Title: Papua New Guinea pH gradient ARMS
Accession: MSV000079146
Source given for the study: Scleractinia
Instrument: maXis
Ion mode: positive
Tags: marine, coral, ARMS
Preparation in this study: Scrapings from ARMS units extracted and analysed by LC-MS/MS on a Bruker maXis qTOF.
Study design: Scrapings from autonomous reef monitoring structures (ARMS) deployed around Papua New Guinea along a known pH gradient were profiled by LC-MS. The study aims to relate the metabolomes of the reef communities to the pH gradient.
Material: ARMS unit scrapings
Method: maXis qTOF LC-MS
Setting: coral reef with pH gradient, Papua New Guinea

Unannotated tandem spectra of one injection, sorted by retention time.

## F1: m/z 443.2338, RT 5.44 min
144.065, 12%; 209.176, 13%; 223.919, 12%; 242.194, 12%; 244.902, 12%; 254.160, 13%; 271.083, 12%; 378.852, 13%; 399.167, 20%; 443.233, 100%

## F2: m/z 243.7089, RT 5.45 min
119.961, 14%; 155.113, 16%; 160.990, 14%; 161.096, 16%; 176.945, 15%; 184.951, 15%; 216.164, 14%; 216.196, 17%; 220.203, 17%; 230.200, 100%

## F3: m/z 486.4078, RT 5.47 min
93.069, 17%; 97.102, 16%; 208.207, 17%; 265.035, 13%; 351.397, 13%; 375.227, 14%; 431.370, 13%; 459.397, 100%; 460.395, 22%; 462.029, 13%

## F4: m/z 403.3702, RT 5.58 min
114.093, 45%; 131.119, 12%; 143.119, 100%; 144.127, 11%; 149.129, 11%; 161.134, 18%; 189.168, 10%; 202.057, 25%; 214.078, 11%; 403.371, 28%

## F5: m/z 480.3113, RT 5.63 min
132.087, 16%; 174.994, 17%; 177.056, 18%; 184.076, 100%; 185.083, 16%; 196.109, 20%; 246.062, 18%; 330.940, 17%; 396.219, 20%; 461.260, 17%

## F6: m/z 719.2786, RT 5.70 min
237.012, 14%; 261.146, 11%; 311.266, 18%; 391.005, 12%; 403.214, 14%; 409.026, 100%; 410.024, 15%; 435.830, 15%; 518.815, 13%; 573.212, 12%

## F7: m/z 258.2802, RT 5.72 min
104.104, 80%; 139.029, 52%; 141.021, 45%; 146.100, 45%; 155.950, 52%; 184.071, 47%; 192.972, 60%; 201.118, 46%; 216.943, 49%; 240.269, 100%

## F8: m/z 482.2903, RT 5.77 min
109.101, 31%; 151.149, 29%; 173.018, 29%; 184.073, 100%; 217.200, 29%; 235.206, 41%; 239.237, 36%; 249.225, 34%; 309.245, 45%; 341.279, 38%

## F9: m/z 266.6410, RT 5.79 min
112.991, 90%; 125.001, 91%; 139.029, 56%; 143.039, 45%; 147.121, 53%; 184.075, 56%; 192.955, 100%; 205.091, 43%; 238.098, 51%; 240.097, 98%

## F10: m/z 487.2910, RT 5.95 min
182.059, 11%; 202.065, 12%; 259.082, 11%; 266.889, 13%; 271.985, 10%; 348.846, 11%; 350.096, 12%; 423.798, 11%; 468.313, 11%; 487.287, 100%

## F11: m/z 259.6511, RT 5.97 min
103.922, 43%; 131.002, 77%; 149.008, 42%; 180.953, 45%; 184.074, 100%; 185.071, 51%; 192.961, 45%; 240.035, 50%; 252.155, 50%; 258.032, 42%

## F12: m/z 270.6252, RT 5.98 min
118.921, 42%; 136.932, 100%; 141.020, 18%; 154.943, 56%; 172.954, 27%; 174.948, 19%; 192.957, 51%; 210.969, 46%; 213.045, 18%; 228.981, 31%

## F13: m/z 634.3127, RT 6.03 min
104.109, 17%; 123.039, 17%; 146.983, 20%; 311.250, 42%; 383.678, 18%; 507.250, 69%; 508.252, 30%; 566.324, 100%; 567.312, 22%; 567.338, 45%

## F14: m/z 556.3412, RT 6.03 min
98.097, 13%; 104.108, 14%; 146.981, 14%; 184.075, 29%; 196.075, 100%; 197.083, 18%; 327.145, 11%; 459.739, 12%; 469.200, 11%; 496.250, 12%

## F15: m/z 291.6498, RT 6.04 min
104.106, 52%; 125.000, 32%; 136.930, 41%; 162.947, 25%; 181.028, 41%; 184.074, 100%; 192.959, 26%; 210.969, 26%; 240.102, 92%; 241.103, 24%

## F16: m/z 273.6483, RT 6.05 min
104.107, 100%; 112.991, 58%; 125.001, 74%; 131.002, 32%; 162.945, 32%; 180.957, 62%; 181.025, 50%; 184.073, 91%; 198.969, 39%; 240.100, 57%

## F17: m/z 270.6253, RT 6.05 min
104.110, 33%; 118.920, 54%; 136.931, 77%; 154.942, 44%; 184.075, 100%; 190.966, 40%; 192.958, 66%; 210.967, 76%; 228.975, 51%; 240.098, 31%

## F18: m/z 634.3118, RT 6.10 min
104.105, 60%; 105.113, 16%; 146.983, 15%; 463.215, 15%; 485.210, 25%; 507.251, 100%; 508.257, 30%; 509.249, 16%; 566.317, 69%; 567.330, 21%

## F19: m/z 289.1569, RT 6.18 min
110.975, 72%; 118.921, 87%; 128.984, 72%; 136.931, 87%; 180.965, 100%; 184.076, 95%; 192.884, 71%; 205.066, 70%; 207.126, 73%; 272.018, 69%

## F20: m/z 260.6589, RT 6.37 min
104.106, 100%; 112.992, 32%; 136.932, 26%; 162.948, 25%; 184.074, 58%; 185.075, 17%; 192.956, 48%; 210.967, 35%; 226.013, 18%; 254.996, 34%

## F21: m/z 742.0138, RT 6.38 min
104.105, 33%; 184.073, 15%; 347.213, 17%; 479.421, 14%; 482.358, 27%; 490.372, 13%; 494.355, 13%; 504.339, 100%; 505.353, 31%; 742.009, 20%

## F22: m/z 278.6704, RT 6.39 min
104.105, 66%; 112.991, 100%; 125.001, 36%; 131.001, 51%; 136.933, 28%; 162.947, 35%; 184.074, 80%; 192.958, 40%; 210.968, 39%; 228.981, 32%

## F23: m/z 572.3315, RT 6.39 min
104.107, 67%; 184.073, 56%; 185.076, 15%; 389.299, 15%; 423.223, 15%; 445.269, 100%; 446.271, 47%; 473.197, 16%; 504.342, 40%; 505.349, 34%

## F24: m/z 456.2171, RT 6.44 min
104.103, 9%; 203.184, 5%; 266.044, 8%; 374.954, 4%; 414.191, 5%; 432.206, 4%; 450.193, 5%; 454.195, 8%; 454.310, 4%; 456.215, 100%

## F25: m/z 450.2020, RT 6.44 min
148.960, 4%; 255.017, 6%; 300.057, 7%; 313.193, 5%; 318.071, 5%; 331.199, 5%; 368.229, 5%; 432.191, 8%; 433.187, 13%; 450.199, 100%

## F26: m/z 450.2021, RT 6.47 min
163.974, 5%; 222.978, 4%; 236.990, 4%; 249.071, 5%; 269.026, 9%; 290.058, 5%; 298.047, 5%; 404.152, 5%; 432.185, 17%; 450.199, 100%

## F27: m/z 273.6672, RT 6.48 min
104.106, 76%; 112.992, 39%; 136.929, 38%; 162.950, 46%; 184.072, 100%; 198.968, 38%; 210.967, 31%; 222.015, 30%; 226.012, 39%; 240.033, 44%

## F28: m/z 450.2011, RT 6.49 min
112.990, 13%; 207.135, 12%; 233.000, 13%; 246.930, 13%; 272.034, 17%; 352.077, 12%; 405.159, 13%; 432.179, 13%; 433.180, 21%; 450.199, 100%

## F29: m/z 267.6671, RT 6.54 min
104.106, 100%; 105.111, 40%; 112.992, 54%; 136.930, 46%; 162.948, 55%; 180.959, 50%; 184.075, 75%; 192.961, 94%; 210.972, 60%; 240.032, 69%

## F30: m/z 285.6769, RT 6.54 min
104.109, 100%; 112.991, 81%; 159.052, 32%; 162.948, 37%; 184.075, 95%; 185.138, 32%; 192.958, 64%; 210.966, 38%; 258.042, 46%; 277.177, 43%

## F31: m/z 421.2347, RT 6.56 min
136.932, 15%; 146.981, 53%; 182.145, 16%; 203.040, 26%; 221.054, 70%; 248.170, 14%; 321.143, 100%; 322.144, 33%; 340.874, 14%; 421.237, 67%

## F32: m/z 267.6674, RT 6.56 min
104.107, 78%; 112.992, 100%; 136.932, 25%; 139.034, 28%; 162.946, 35%; 184.074, 82%; 192.957, 57%; 210.970, 24%; 222.022, 24%; 254.993, 28%

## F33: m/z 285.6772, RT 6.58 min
104.107, 100%; 112.992, 42%; 136.929, 23%; 158.037, 24%; 162.947, 42%; 184.074, 87%; 192.958, 62%; 210.969, 70%; 226.014, 24%; 236.986, 34%

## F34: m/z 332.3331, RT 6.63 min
91.055, 21%; 104.106, 20%; 149.098, 28%; 162.949, 38%; 184.073, 33%; 189.133, 20%; 210.971, 22%; 236.982, 20%; 240.270, 100%; 241.300, 21%

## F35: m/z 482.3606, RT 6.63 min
104.108, 96%; 150.066, 28%; 168.077, 100%; 184.073, 83%; 224.104, 21%; 341.306, 21%; 402.206, 21%; 420.210, 21%; 480.380, 79%; 482.364, 29%

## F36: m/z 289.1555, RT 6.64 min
104.107, 44%; 112.991, 100%; 136.933, 95%; 139.036, 32%; 154.939, 34%; 162.949, 66%; 180.957, 47%; 184.073, 42%; 198.968, 33%; 210.976, 37%

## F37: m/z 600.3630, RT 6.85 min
104.105, 44%; 105.114, 14%; 363.049, 14%; 473.305, 96%; 474.300, 40%; 485.279, 15%; 487.221, 14%; 495.275, 14%; 532.371, 100%; 533.378, 32%

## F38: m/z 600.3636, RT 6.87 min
104.106, 35%; 104.122, 24%; 199.049, 22%; 289.134, 21%; 451.245, 27%; 473.302, 63%; 475.295, 21%; 488.299, 19%; 532.374, 100%; 533.366, 35%

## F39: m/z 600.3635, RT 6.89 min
104.105, 33%; 105.072, 19%; 121.100, 19%; 227.136, 21%; 262.921, 52%; 429.272, 20%; 450.303, 19%; 473.299, 100%; 532.378, 48%; 533.382, 27%

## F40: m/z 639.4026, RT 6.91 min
149.960, 17%; 216.917, 19%; 375.248, 16%; 513.296, 29%; 514.229, 16%; 547.334, 16%; 572.367, 18%; 595.369, 16%; 621.377, 25%; 639.396, 100%

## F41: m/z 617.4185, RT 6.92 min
104.109, 76%; 109.101, 100%; 151.134, 51%; 159.080, 53%; 473.302, 77%; 474.301, 39%; 513.230, 35%; 532.380, 60%; 533.369, 40%; 568.310, 57%

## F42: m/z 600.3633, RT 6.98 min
104.106, 69%; 173.080, 10%; 288.927, 10%; 451.256, 13%; 473.298, 100%; 474.304, 53%; 475.303, 11%; 507.203, 12%; 532.370, 62%; 533.374, 19%

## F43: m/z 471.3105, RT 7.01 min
121.104, 72%; 179.064, 77%; 277.179, 84%; 287.120, 74%; 297.683, 75%; 363.232, 99%; 384.233, 72%; 385.318, 74%; 400.832, 83%; 428.701, 100%

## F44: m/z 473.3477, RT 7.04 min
119.109, 12%; 195.096, 10%; 280.166, 10%; 292.048, 10%; 294.940, 12%; 316.008, 10%; 318.145, 11%; 399.284, 10%; 438.210, 12%; 473.344, 100%

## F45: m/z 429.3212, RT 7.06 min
122.026, 8%; 135.004, 6%; 158.963, 6%; 167.111, 6%; 215.028, 7%; 244.140, 8%; 277.110, 6%; 278.918, 7%; 413.226, 6%; 429.319, 100%

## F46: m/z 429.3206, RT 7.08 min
104.109, 15%; 121.096, 16%; 161.140, 13%; 226.950, 14%; 250.909, 13%; 276.950, 16%; 311.294, 16%; 319.232, 13%; 387.172, 12%; 429.321, 100%

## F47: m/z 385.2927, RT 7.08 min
154.936, 10%; 193.050, 10%; 227.193, 12%; 269.102, 10%; 276.878, 10%; 307.159, 11%; 313.195, 12%; 335.193, 13%; 339.213, 11%; 385.293, 100%

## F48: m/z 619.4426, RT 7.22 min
173.135, 20%; 175.131, 20%; 183.115, 20%; 207.109, 20%; 262.927, 34%; 277.172, 19%; 278.915, 19%; 292.987, 19%; 603.950, 20%; 619.439, 100%

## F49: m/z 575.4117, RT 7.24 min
104.106, 13%; 146.982, 44%; 148.001, 13%; 218.947, 10%; 370.337, 16%; 445.249, 12%; 510.315, 13%; 515.308, 39%; 516.304, 19%; 575.414, 100%

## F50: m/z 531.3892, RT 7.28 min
104.108, 15%; 164.012, 13%; 192.914, 14%; 236.151, 14%; 299.957, 15%; 331.012, 13%; 466.321, 13%; 471.265, 14%; 473.302, 25%; 531.382, 100%

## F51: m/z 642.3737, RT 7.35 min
104.085, 20%; 104.107, 74%; 105.113, 24%; 505.950, 21%; 515.310, 100%; 548.330, 22%; 558.395, 22%; 574.386, 71%; 575.383, 25%; 576.396, 24%

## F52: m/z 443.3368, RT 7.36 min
220.936, 8%; 238.953, 7%; 259.060, 8%; 284.919, 7%; 341.243, 10%; 375.162, 8%; 408.237, 7%; 440.316, 8%; 441.193, 7%; 443.334, 100%

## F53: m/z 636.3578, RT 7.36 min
104.108, 100%; 158.967, 17%; 226.953, 27%; 324.892, 17%; 409.230, 19%; 466.803, 19%; 483.307, 21%; 523.272, 16%; 590.356, 22%; 636.354, 17%

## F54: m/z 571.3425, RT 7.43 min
104.106, 37%; 143.085, 14%; 187.159, 13%; 217.953, 13%; 311.257, 15%; 353.168, 13%; 369.337, 15%; 513.337, 14%; 515.308, 100%; 516.312, 31%

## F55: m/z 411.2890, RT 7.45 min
95.088, 16%; 109.106, 13%; 113.000, 100%; 115.075, 15%; 119.087, 14%; 122.032, 14%; 180.067, 17%; 181.994, 17%; 211.118, 13%; 307.124, 13%

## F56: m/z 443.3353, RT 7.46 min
116.068, 11%; 168.994, 10%; 181.085, 10%; 213.161, 9%; 288.934, 10%; 307.099, 16%; 346.257, 9%; 377.196, 11%; 423.217, 13%; 443.333, 100%

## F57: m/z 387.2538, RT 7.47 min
132.080, 16%; 133.102, 16%; 228.066, 13%; 333.289, 13%; 341.178, 100%; 342.181, 37%; 344.204, 13%; 345.269, 13%; 360.206, 13%; 387.250, 16%

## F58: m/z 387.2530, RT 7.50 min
110.109, 10%; 172.034, 8%; 173.130, 9%; 207.097, 8%; 231.085, 8%; 263.103, 8%; 341.178, 100%; 342.182, 18%; 343.178, 13%; 360.187, 8%

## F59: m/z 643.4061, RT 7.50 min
104.109, 5%; 184.076, 4%; 325.196, 4%; 341.179, 100%; 341.671, 4%; 342.181, 15%; 353.920, 4%; 357.256, 4%; 359.190, 13%; 461.281, 4%

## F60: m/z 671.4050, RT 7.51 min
141.071, 8%; 172.063, 8%; 226.949, 9%; 271.116, 10%; 283.108, 10%; 338.275, 9%; 347.196, 100%; 348.200, 21%; 477.153, 8%; 649.440, 10%

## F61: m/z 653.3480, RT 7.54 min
121.102, 12%; 158.965, 17%; 175.081, 12%; 273.026, 12%; 558.308, 18%; 561.288, 19%; 575.311, 19%; 591.344, 12%; 636.361, 13%; 653.346, 100%

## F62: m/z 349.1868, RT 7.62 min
237.966, 17%; 291.153, 14%; 349.183, 100%

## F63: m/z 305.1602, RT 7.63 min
131.085, 15%; 135.103, 15%; 143.089, 15%; 147.112, 16%; 174.152, 20%; 197.010, 21%; 218.976, 16%; 227.162, 22%; 268.223, 18%; 305.159, 100%

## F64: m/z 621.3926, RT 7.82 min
166.094, 11%; 282.228, 16%; 339.264, 10%; 347.184, 10%; 360.877, 11%; 368.165, 10%; 375.232, 11%; 525.336, 12%; 561.211, 10%; 621.388, 100%

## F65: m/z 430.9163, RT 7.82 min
147.117, 23%; 158.964, 34%; 159.970, 20%; 226.953, 100%; 302.140, 22%; 321.144, 19%; 357.170, 23%; 361.221, 18%; 429.255, 25%; 429.281, 29%

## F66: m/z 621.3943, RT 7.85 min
158.965, 12%; 226.950, 12%; 274.175, 12%; 310.692, 13%; 349.212, 48%; 349.282, 13%; 350.205, 18%; 351.219, 18%; 600.522, 14%; 621.391, 100%

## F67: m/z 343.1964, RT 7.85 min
105.003, 19%; 105.071, 20%; 149.025, 20%; 149.067, 24%; 193.056, 38%; 193.090, 21%; 194.088, 21%; 217.058, 22%; 303.175, 21%; 343.196, 100%

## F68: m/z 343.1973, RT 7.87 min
97.970, 15%; 105.070, 15%; 110.974, 15%; 119.015, 16%; 119.085, 20%; 162.136, 14%; 171.028, 15%; 222.056, 14%; 223.062, 15%; 343.194, 100%

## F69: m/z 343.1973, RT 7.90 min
80.010, 62%; 91.055, 59%; 131.017, 55%; 153.021, 100%; 163.050, 78%; 184.035, 56%; 187.072, 57%; 192.050, 55%; 239.067, 57%; 253.111, 56%

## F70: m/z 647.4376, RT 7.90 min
109.098, 5%; 343.195, 100%; 344.197, 23%; 349.209, 13%; 361.204, 19%; 362.213, 5%; 385.092, 5%; 460.183, 5%; 561.334, 5%; 647.439, 6%

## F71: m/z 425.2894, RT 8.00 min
109.102, 9%; 112.997, 10%; 124.112, 10%; 137.130, 10%; 207.022, 10%; 276.222, 11%; 341.176, 10%; 385.247, 11%; 393.241, 14%; 425.286, 100%

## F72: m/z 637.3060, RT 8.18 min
226.954, 36%; 337.026, 25%; 363.224, 18%; 525.176, 47%; 527.194, 21%; 581.241, 100%; 581.316, 16%; 582.234, 37%; 634.484, 16%; 637.305, 33%

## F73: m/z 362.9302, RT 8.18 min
158.963, 94%; 160.965, 41%; 226.952, 100%; 246.918, 60%; 265.078, 52%; 275.165, 52%; 315.184, 36%; 320.299, 57%; 359.245, 54%; 361.202, 60%

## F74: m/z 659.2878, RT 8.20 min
133.084, 11%; 158.967, 9%; 248.877, 10%; 270.979, 10%; 302.922, 10%; 322.230, 11%; 336.251, 10%; 343.246, 10%; 598.272, 10%; 659.285, 100%

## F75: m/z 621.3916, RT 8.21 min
184.071, 19%; 200.958, 9%; 226.950, 9%; 363.226, 13%; 529.324, 9%; 561.344, 9%; 563.357, 14%; 564.358, 24%; 565.352, 14%; 621.391, 100%

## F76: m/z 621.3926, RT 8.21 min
91.057, 9%; 318.841, 8%; 363.213, 9%; 389.286, 10%; 467.292, 13%; 530.348, 9%; 563.347, 30%; 564.339, 11%; 607.139, 9%; 621.393, 100%

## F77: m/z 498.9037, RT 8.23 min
125.101, 19%; 226.955, 100%; 227.958, 16%; 249.156, 17%; 301.206, 18%; 322.883, 15%; 363.233, 24%; 457.342, 16%; 480.293, 19%; 496.841, 17%

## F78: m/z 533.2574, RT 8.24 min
251.151, 15%; 262.923, 16%; 334.158, 16%; 438.304, 20%; 489.263, 28%; 505.259, 28%; 515.242, 100%; 516.253, 35%; 516.313, 24%; 531.235, 18%

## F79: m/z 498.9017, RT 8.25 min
158.969, 32%; 226.953, 100%; 227.951, 15%; 233.115, 14%; 355.865, 14%; 363.225, 14%; 433.203, 18%; 496.330, 21%; 496.383, 17%; 497.347, 16%

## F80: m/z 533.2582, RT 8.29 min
279.231, 10%; 407.140, 10%; 434.349, 10%; 477.257, 9%; 505.254, 10%; 513.229, 9%; 515.244, 86%; 516.242, 55%; 518.260, 12%; 533.256, 100%

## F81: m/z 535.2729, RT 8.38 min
158.959, 4%; 262.926, 9%; 282.278, 4%; 447.226, 8%; 473.304, 5%; 507.273, 10%; 515.240, 7%; 516.253, 5%; 533.253, 8%; 535.270, 100%

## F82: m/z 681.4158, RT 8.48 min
135.008, 10%; 200.960, 7%; 321.244, 8%; 371.214, 11%; 377.196, 7%; 390.865, 7%; 422.246, 7%; 603.380, 17%; 621.378, 15%; 681.413, 100%

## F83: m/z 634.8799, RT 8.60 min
104.103, 14%; 158.963, 11%; 184.073, 27%; 185.073, 11%; 226.951, 100%; 277.172, 14%; 294.936, 15%; 362.924, 11%; 430.905, 11%; 592.206, 12%

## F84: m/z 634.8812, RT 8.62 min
109.096, 17%; 158.961, 28%; 184.074, 74%; 226.952, 100%; 259.056, 16%; 420.903, 15%; 489.258, 15%; 540.274, 16%; 575.311, 31%; 617.331, 21%

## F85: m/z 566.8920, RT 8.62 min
158.962, 47%; 184.073, 13%; 209.121, 14%; 225.067, 11%; 226.951, 100%; 227.961, 11%; 288.910, 11%; 529.289, 11%; 548.404, 11%; 565.276, 21%

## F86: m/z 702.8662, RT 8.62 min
158.967, 24%; 158.989, 17%; 226.950, 100%; 362.924, 38%; 365.131, 14%; 430.912, 35%; 564.355, 16%; 635.327, 21%; 636.359, 19%; 637.342, 21%

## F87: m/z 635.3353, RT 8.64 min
161.127, 12%; 184.075, 41%; 226.953, 100%; 343.300, 13%; 383.215, 13%; 534.291, 13%; 543.259, 15%; 557.329, 13%; 575.308, 15%; 635.336, 90%

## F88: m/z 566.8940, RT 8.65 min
104.105, 14%; 109.098, 14%; 158.965, 32%; 226.951, 100%; 227.069, 16%; 227.956, 39%; 228.962, 14%; 319.178, 17%; 399.287, 16%; 519.286, 18%

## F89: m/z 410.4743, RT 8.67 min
97.098, 100%; 123.118, 61%; 158.195, 88%; 186.218, 62%; 203.110, 88%; 223.098, 81%; 234.080, 75%; 270.323, 61%; 288.832, 61%; 408.280, 64%

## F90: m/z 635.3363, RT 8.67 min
158.962, 45%; 177.117, 18%; 184.069, 23%; 226.953, 100%; 291.898, 15%; 295.869, 16%; 360.260, 15%; 576.302, 19%; 596.402, 15%; 635.340, 33%

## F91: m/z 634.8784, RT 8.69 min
90.979, 16%; 104.105, 14%; 158.963, 33%; 184.072, 29%; 226.950, 100%; 314.900, 15%; 362.925, 14%; 586.340, 18%; 592.902, 17%; 631.468, 15%

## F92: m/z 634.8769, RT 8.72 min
107.970, 15%; 124.043, 12%; 158.965, 38%; 184.073, 48%; 226.952, 100%; 362.927, 20%; 450.419, 16%; 598.381, 13%; 632.439, 15%; 632.485, 22%

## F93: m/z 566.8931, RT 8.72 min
144.926, 11%; 149.103, 11%; 158.967, 30%; 226.951, 100%; 227.962, 11%; 235.122, 11%; 317.902, 11%; 357.139, 25%; 451.248, 15%; 458.992, 12%

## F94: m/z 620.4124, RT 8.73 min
123.050, 14%; 184.069, 15%; 186.242, 16%; 260.943, 14%; 347.939, 15%; 362.922, 18%; 381.210, 14%; 596.765, 15%; 618.462, 15%; 620.411, 100%

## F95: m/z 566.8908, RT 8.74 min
124.938, 12%; 158.964, 31%; 226.951, 100%; 292.918, 12%; 293.129, 10%; 294.952, 13%; 383.249, 14%; 395.228, 11%; 449.398, 10%; 462.858, 13%

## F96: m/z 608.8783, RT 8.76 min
139.113, 15%; 200.951, 100%; 201.960, 12%; 242.931, 12%; 268.941, 17%; 304.923, 13%; 336.928, 24%; 408.884, 12%; 422.774, 16%; 606.408, 19%

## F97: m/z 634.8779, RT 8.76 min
158.965, 37%; 184.072, 14%; 226.951, 100%; 227.957, 14%; 573.335, 13%; 598.398, 22%; 598.899, 24%; 598.981, 12%; 616.426, 12%; 632.476, 27%

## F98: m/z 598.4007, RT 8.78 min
226.953, 24%; 254.287, 16%; 255.141, 17%; 325.125, 16%; 326.902, 18%; 336.929, 17%; 430.911, 24%; 498.906, 20%; 596.400, 30%; 598.400, 100%

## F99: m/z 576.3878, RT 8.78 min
90.979, 12%; 129.996, 15%; 135.050, 12%; 200.956, 13%; 226.951, 20%; 358.276, 16%; 372.934, 14%; 472.888, 13%; 540.357, 17%; 576.384, 100%

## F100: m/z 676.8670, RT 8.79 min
135.003, 14%; 158.962, 14%; 200.952, 100%; 226.951, 38%; 229.972, 16%; 310.927, 18%; 336.927, 45%; 628.342, 14%; 673.324, 19%; 675.334, 23%
